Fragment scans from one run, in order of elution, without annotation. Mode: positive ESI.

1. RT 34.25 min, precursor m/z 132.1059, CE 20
86.097 100

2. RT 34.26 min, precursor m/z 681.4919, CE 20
607.392 18
608.399 8
663.456 100
664.457 47
665.456 13

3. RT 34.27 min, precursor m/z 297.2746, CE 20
87.044 100

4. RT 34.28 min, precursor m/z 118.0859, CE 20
70.065 12
72.081 100

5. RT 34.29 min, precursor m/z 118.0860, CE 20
72.081 100

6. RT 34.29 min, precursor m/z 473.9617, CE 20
464.959 65
473.955 100

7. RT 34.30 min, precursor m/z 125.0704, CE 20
84.044 61
108.045 56
125.072 100

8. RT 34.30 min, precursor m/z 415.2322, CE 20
119.085 100

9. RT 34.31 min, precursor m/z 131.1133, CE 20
69.069 18
86.097 100
89.071 20
131.117 18

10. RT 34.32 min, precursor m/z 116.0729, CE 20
70.065 40
72.081 100
114.067 23

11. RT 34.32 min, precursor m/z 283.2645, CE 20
282.101 100

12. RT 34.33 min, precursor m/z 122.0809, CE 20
122.096 100

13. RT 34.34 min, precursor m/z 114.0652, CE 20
70.065 100
114.066 82

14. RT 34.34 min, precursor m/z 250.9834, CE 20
196.965 68
223.976 100
241.987 90
250.987 64

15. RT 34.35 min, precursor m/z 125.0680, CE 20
108.044 91
125.070 100

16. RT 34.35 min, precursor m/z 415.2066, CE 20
119.086 100

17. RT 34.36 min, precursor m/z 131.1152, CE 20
86.097 100

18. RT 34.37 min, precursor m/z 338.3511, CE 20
90.055 100

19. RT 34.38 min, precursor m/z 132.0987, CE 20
86.097 100
89.071 16

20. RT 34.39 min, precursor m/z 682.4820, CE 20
607.391 18
663.454 100
664.458 49
665.463 19

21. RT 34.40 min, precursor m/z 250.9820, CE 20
196.965 48
223.977 97
241.987 100

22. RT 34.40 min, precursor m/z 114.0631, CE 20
70.065 100
114.067 82

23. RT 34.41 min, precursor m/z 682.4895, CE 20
607.390 19
608.395 12
663.456 100
664.459 52
665.465 11

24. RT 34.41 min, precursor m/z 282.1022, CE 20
73.028 95
282.098 100

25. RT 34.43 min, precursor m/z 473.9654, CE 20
473.958 100

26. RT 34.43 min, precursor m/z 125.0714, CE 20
84.044 100
125.072 97

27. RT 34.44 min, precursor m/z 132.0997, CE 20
86.097 100

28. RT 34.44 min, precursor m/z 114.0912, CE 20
70.065 100

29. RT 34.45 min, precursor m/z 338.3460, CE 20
90.055 100

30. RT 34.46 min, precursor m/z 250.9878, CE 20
196.967 56
223.976 100
241.988 100
250.988 59

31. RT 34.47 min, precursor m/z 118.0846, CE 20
70.065 16
72.081 100

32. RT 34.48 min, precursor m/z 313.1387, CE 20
91.054 100
279.233 29
311.202 28

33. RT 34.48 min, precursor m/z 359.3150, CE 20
163.075 100

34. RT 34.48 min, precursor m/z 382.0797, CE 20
132.101 100

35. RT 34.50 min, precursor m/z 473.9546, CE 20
473.959 100

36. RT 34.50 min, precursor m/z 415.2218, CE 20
119.085 100

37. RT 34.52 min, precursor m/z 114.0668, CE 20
70.065 100
114.065 72

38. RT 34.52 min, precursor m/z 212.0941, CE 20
168.074 66
212.096 100

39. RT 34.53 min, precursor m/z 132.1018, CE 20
86.097 100

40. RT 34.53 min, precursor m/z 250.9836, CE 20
196.966 80
223.977 96
241.988 100
250.987 41

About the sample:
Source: Homo sapiens
Instrument: Bruker Impact II QqTOF
Method: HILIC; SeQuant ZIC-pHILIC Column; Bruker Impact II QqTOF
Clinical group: compensated NAFLD-related cirrhosis
Material: serum
Run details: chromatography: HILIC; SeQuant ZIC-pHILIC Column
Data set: Cirrhosis-related metabolomics study
